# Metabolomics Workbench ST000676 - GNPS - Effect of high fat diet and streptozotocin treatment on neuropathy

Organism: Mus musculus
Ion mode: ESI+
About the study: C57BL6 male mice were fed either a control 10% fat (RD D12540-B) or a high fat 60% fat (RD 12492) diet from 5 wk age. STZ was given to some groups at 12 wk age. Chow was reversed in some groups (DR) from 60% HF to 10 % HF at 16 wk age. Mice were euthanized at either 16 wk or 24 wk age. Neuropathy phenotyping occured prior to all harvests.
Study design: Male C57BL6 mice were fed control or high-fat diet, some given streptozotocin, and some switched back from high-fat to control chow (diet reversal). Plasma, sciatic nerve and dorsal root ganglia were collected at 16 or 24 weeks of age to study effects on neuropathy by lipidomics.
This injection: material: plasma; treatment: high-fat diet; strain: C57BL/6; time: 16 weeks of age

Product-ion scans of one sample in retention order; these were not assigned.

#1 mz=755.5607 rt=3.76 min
mz_values: [337.252, 355.262, 462.267, 480.277, 498.287, 738.531, 755.560]
intensity_values: [61, 56, 282, 999, 551, 413, 495]

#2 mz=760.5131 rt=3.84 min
mz_values: [148.002, 177.090, 184.070, 353.344, 370.314, 395.252, 413.262, 484.258, 502.262, 520.269, 698.800, 742.493, 742.525, 743.458, 743.557, 760.521]
intensity_values: [35, 13, 24, 7, 11, 10, 7, 18, 106, 129, 6, 31, 21, 6, 7, 999]

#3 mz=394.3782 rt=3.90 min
mz_values: [57.073, 58.073, 59.063, 113.130, 114.136, 116.144, 149.023, 150.026, 151.027, 152.031, 167.031, 168.040, 169.042, 170.041, 244.964, 270.889, 281.167, 282.156, 350.896, 377.270, 377.328, 394.377]
intensity_values: [70, 45, 902, 57, 52, 53, 538, 900, 727, 341, 57, 94, 131, 96, 61, 48, 74, 99, 73, 95, 95, 999]

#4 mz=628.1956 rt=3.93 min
mz_values: [207.032, 223.064, 267.000, 281.050, 297.085, 341.020, 355.071, 371.100, 429.087, 445.121, 593.161, 611.170, 628.193]
intensity_values: [44, 221, 126, 149, 69, 129, 720, 999, 127, 216, 76, 63, 804]

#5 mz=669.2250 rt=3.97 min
mz_values: [59.062, 128.952, 219.173, 278.102, 279.093, 279.167, 279.194, 301.145, 391.261, 413.266, 438.824, 500.909, 562.887, 596.376, 606.928, 607.205, 607.255, 609.195, 616.193, 652.305, 652.357, 669.219]
intensity_values: [136, 7, 61, 8, 68, 10, 8, 11, 9, 45, 16, 9, 8, 47, 8, 10, 7, 11, 9, 10, 16, 999]

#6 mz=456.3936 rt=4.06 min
mz_values: [315.305, 317.321, 333.315, 335.331, 351.326, 361.311, 379.321, 395.353, 415.273, 421.333, 439.343]
intensity_values: [160, 61, 393, 59, 507, 150, 80, 76, 56, 73, 999]

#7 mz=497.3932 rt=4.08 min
mz_values: [59.063, 125.000, 184.072, 261.052, 314.279, 372.960, 377.129, 392.320, 415.273, 420.361, 420.379, 441.272, 453.267, 462.372, 462.405, 479.240, 479.330, 479.490, 480.405, 497.396]
intensity_values: [221, 11, 52, 9, 13, 19, 26, 11, 51, 41, 11, 14, 16, 15, 16, 12, 13, 9, 18, 999]

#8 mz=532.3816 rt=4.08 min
mz_values: [71.088, 109.102, 119.088, 125.135, 129.055, 149.131, 199.172, 289.291, 307.305, 315.300, 325.311, 333.313, 351.336, 353.306, 370.334, 398.204, 414.263, 444.961, 473.259, 473.350, 515.350, 532.384]
intensity_values: [15, 21, 40, 15, 41, 29, 20, 35, 39, 14, 100, 30, 24, 60, 79, 14, 16, 22, 16, 33, 167, 999]

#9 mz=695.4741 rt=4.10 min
mz_values: [219.173, 580.538, 678.448, 695.479]
intensity_values: [198, 999, 109, 295]

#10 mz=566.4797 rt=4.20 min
mz_values: [88.112, 369.352, 419.351, 479.371, 504.863, 564.683, 566.475]
intensity_values: [254, 311, 14, 24, 13, 15, 999]

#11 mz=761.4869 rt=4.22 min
mz_values: [179.107, 184.073, 194.115, 219.173, 370.306, 550.539, 598.294, 614.186, 699.541, 701.382, 730.721, 744.447, 744.561, 761.483]
intensity_values: [16, 57, 17, 362, 17, 30, 18, 15, 23, 165, 21, 151, 35, 999]

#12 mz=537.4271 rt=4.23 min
mz_values: [59.063, 281.039, 281.062, 282.051, 282.285, 375.283, 375.297, 416.030, 433.285, 442.126, 477.219, 479.355, 493.059, 504.095, 520.140, 535.697, 537.425]
intensity_values: [149, 10, 8, 11, 7, 6, 10, 14, 20, 15, 15, 18, 7, 18, 15, 27, 999]

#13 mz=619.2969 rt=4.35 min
mz_values: [117.009, 305.095, 361.154, 417.219, 463.174, 494.899, 507.164, 519.264, 533.219, 560.177, 563.229, 589.284, 602.449, 617.290, 619.295]
intensity_values: [18, 6, 12, 14, 6, 6, 13, 6, 25, 9, 38, 123, 8, 8, 999]

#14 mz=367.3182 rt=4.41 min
mz_values: [88.112, 89.116, 322.309, 367.318]
intensity_values: [999, 352, 63, 870]

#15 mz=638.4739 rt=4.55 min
mz_values: [301.141, 360.324, 621.311, 638.476]
intensity_values: [999, 75, 740, 193]

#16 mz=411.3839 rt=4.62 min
mz_values: [67.055, 109.101, 127.111, 267.269, 393.369, 411.379]
intensity_values: [46, 437, 85, 46, 138, 999]

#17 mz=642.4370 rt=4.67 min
mz_values: [119.085, 239.236, 385.294, 487.344, 505.346, 513.199, 569.263, 625.316, 625.408, 642.433]
intensity_values: [162, 75, 236, 126, 372, 40, 57, 305, 999, 813]

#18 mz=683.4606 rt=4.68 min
mz_values: [510.194, 511.193, 566.253, 567.253, 621.314, 622.316, 623.316, 643.286, 683.457]
intensity_values: [68, 89, 44, 145, 40, 187, 999, 66, 429]

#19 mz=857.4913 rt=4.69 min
mz_values: [219.171, 275.084, 318.095, 361.089, 579.261, 643.287, 781.566, 797.430, 857.487]
intensity_values: [60, 62, 46, 38, 143, 198, 72, 786, 999]

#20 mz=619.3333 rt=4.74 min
mz_values: [560.179, 619.335]
intensity_values: [999, 701]

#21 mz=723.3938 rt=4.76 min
mz_values: [102.127, 510.189, 566.253, 621.309, 622.313]
intensity_values: [181, 57, 59, 227, 999]

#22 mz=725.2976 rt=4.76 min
mz_values: [623.317, 624.316, 643.292, 684.233, 725.295]
intensity_values: [51, 104, 999, 40, 573]

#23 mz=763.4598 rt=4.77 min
mz_values: [143.118, 143.153, 643.291, 703.301, 763.452]
intensity_values: [100, 999, 76, 328, 523]

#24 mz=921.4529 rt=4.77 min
mz_values: [301.139, 643.292, 921.442]
intensity_values: [163, 999, 638]

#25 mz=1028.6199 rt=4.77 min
mz_values: [565.241, 621.309, 638.335, 1028.609]
intensity_values: [58, 999, 489, 204]

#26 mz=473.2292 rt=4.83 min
mz_values: [147.017, 165.033, 361.098, 417.159]
intensity_values: [45, 50, 120, 999]

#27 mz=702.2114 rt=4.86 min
mz_values: [184.072, 223.063, 266.998, 281.049, 297.081, 315.092, 341.019, 355.070, 371.102, 429.088, 445.119, 519.147, 643.291, 667.175, 702.211]
intensity_values: [74, 81, 51, 88, 66, 20, 127, 320, 388, 276, 285, 16, 85, 97, 999]

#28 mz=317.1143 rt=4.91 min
mz_values: [59.064, 102.087, 128.954, 155.080, 240.143, 256.951, 256.970, 261.174, 275.155, 300.233, 317.112]
intensity_values: [16, 41, 23, 34, 10, 43, 213, 33, 45, 23, 999]

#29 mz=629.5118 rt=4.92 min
mz_values: [119.089, 238.147, 271.208, 350.341, 351.108, 351.346, 353.247, 371.256, 371.277, 389.268, 389.294, 612.425, 629.512]
intensity_values: [45, 126, 67, 307, 115, 488, 608, 866, 333, 999, 101, 203, 231]

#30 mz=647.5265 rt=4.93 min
mz_values: [253.195, 254.200, 271.204, 307.242, 308.247, 325.254, 326.260, 336.243, 353.248, 354.252, 371.260, 372.262, 389.270, 390.272, 612.499, 630.517]
intensity_values: [82, 94, 70, 43, 79, 49, 54, 97, 427, 628, 610, 841, 680, 999, 61, 212]

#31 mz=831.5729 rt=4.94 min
mz_values: [184.069, 219.173, 413.268, 441.298, 590.262, 711.501, 771.564, 814.534, 831.570]
intensity_values: [39, 30, 547, 493, 32, 24, 23, 58, 999]

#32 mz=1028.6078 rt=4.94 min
mz_values: [391.284, 565.246, 621.312, 638.337, 1028.610]
intensity_values: [232, 66, 999, 435, 295]

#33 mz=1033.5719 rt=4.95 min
mz_values: [413.268, 643.295, 1033.576]
intensity_values: [531, 421, 999]

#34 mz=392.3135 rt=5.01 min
mz_values: [149.023, 150.026, 167.034, 168.037, 279.157, 280.162]
intensity_values: [999, 494, 136, 70, 51, 80]

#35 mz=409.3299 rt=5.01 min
mz_values: [149.022, 150.025, 167.034, 168.037, 279.159, 280.165, 392.286, 409.331]
intensity_values: [782, 407, 135, 72, 48, 98, 999, 172]

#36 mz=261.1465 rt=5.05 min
mz_values: [71.049, 98.976, 99.980, 109.109, 120.091, 140.000, 141.004, 156.094, 158.999, 159.028, 160.004, 160.040, 198.993, 201.029, 202.103, 244.151, 244.192]
intensity_values: [71, 999, 379, 66, 92, 266, 225, 53, 319, 221, 213, 267, 59, 513, 120, 132, 66]

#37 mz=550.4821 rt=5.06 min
mz_values: [88.078, 88.113, 381.132, 437.192, 438.176, 438.201, 490.221, 490.264, 493.248, 494.253, 509.241, 509.337, 515.374, 550.477]
intensity_values: [23, 431, 44, 56, 19, 96, 42, 92, 24, 151, 18, 24, 37, 999]

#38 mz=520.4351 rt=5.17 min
mz_values: [88.112, 130.157, 184.070, 221.142, 335.172, 351.284, 414.284, 433.151, 485.352, 502.306, 503.282, 503.327, 520.438]
intensity_values: [686, 45, 66, 39, 29, 40, 43, 66, 46, 35, 59, 57, 999]

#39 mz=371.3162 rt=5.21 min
mz_values: [59.063, 88.114, 101.061, 111.045, 128.954, 129.052, 147.031, 164.944, 166.943, 166.955, 241.180, 250.952, 268.268, 268.978, 271.203, 353.172, 353.240, 353.342, 354.361, 371.321]
intensity_values: [293, 44, 189, 81, 71, 140, 57, 80, 61, 131, 73, 74, 51, 911, 103, 88, 88, 382, 133, 999]

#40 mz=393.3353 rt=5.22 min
mz_values: [113.131, 114.139, 149.023, 150.026, 151.027, 167.034, 168.036, 263.152, 280.163, 281.165, 357.270, 393.333]
intensity_values: [49, 52, 999, 995, 615, 115, 174, 48, 97, 111, 68, 471]

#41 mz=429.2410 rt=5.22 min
mz_values: [59.064, 165.090, 195.096, 205.119, 341.015, 429.242]
intensity_values: [26, 332, 17, 39, 17, 999]

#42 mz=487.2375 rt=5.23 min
mz_values: [97.077, 147.017, 165.033, 209.079, 225.063, 229.009, 301.138, 361.094, 417.160, 427.349, 445.360, 445.381, 487.243]
intensity_values: [92, 100, 40, 77, 43, 80, 92, 101, 999, 139, 66, 70, 653]

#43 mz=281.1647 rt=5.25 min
mz_values: [121.028, 149.022, 150.026, 151.028, 205.083, 206.087, 207.092, 281.161]
intensity_values: [48, 573, 776, 999, 56, 79, 168, 251]

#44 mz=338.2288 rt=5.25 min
mz_values: [59.062, 60.066, 60.084, 280.094, 303.300, 321.314]
intensity_values: [999, 166, 147, 113, 40, 87]

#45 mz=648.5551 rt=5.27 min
mz_values: [337.251, 355.261, 373.270, 391.283, 631.530, 648.562]
intensity_values: [135, 687, 944, 999, 130, 487]

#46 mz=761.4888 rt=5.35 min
mz_values: [184.070, 185.073, 219.173, 308.121, 520.204, 550.491, 632.334, 664.470, 665.472, 688.397, 702.572, 703.560, 723.527, 723.566, 731.527, 744.446, 744.485, 761.485]
intensity_values: [114, 61, 859, 38, 52, 39, 357, 65, 55, 574, 103, 691, 50, 93, 47, 248, 112, 999]

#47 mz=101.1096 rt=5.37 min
mz_values: [59.063, 60.046, 60.084, 84.094, 101.107]
intensity_values: [462, 999, 155, 61, 940]

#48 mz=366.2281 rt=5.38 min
mz_values: [88.113]
intensity_values: [999]

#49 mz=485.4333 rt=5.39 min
mz_values: [59.062, 425.191, 485.426]
intensity_values: [290, 25, 999]

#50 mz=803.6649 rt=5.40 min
mz_values: [184.072, 413.267, 620.468, 744.458, 786.506, 803.659]
intensity_values: [389, 999, 40, 90, 265, 823]

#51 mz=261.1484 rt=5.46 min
mz_values: [59.062, 98.970, 98.980, 99.979, 116.982, 141.006, 142.089, 158.999, 159.999, 218.949]
intensity_values: [234, 324, 272, 729, 66, 433, 72, 498, 999, 180]

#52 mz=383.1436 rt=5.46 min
mz_values: [301.142, 331.338, 349.340, 366.373, 383.142]
intensity_values: [999, 52, 74, 804, 68]

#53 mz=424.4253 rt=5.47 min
mz_values: [59.062, 239.149, 355.252, 364.261, 380.992, 407.338, 407.366, 407.392, 424.420]
intensity_values: [999, 174, 169, 257, 132, 317, 181, 91, 701]

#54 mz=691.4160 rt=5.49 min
mz_values: [184.073, 185.076, 186.077, 301.141, 413.266, 673.558, 691.411]
intensity_values: [999, 309, 152, 233, 710, 48, 417]

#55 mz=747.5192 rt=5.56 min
mz_values: [184.072, 301.141, 469.361, 689.559, 747.517]
intensity_values: [142, 999, 542, 640, 619]

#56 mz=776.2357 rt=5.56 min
mz_values: [184.072, 223.062, 266.997, 281.050, 297.079, 341.017, 355.067, 371.101, 389.111, 415.034, 429.085, 445.119, 503.106, 519.142, 571.465, 593.453, 717.447, 730.534, 741.194, 774.051, 776.231]
intensity_values: [63, 41, 34, 112, 54, 97, 265, 311, 19, 15, 167, 176, 104, 44, 18, 232, 275, 29, 128, 17, 999]

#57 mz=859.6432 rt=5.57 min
mz_values: [413.265, 469.362]
intensity_values: [999, 180]

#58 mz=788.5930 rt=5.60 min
mz_values: [184.072, 730.538, 788.589]
intensity_values: [129, 999, 360]

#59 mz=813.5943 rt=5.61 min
mz_values: [184.073, 730.517, 730.560, 741.540, 754.537, 754.560, 755.541, 800.503, 804.542, 804.569, 805.550]
intensity_values: [205, 93, 85, 76, 77, 59, 999, 64, 187, 133, 314]

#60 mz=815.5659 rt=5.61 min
mz_values: [184.070, 219.175, 233.189, 626.530, 632.471, 643.457, 643.500, 728.572, 730.533, 752.516, 755.522, 756.465, 757.554, 767.478, 798.537, 802.520, 802.560, 803.541, 803.571, 804.554, 805.545]
intensity_values: [169, 525, 186, 49, 58, 95, 42, 124, 40, 131, 108, 102, 145, 137, 202, 81, 47, 88, 45, 999, 167]
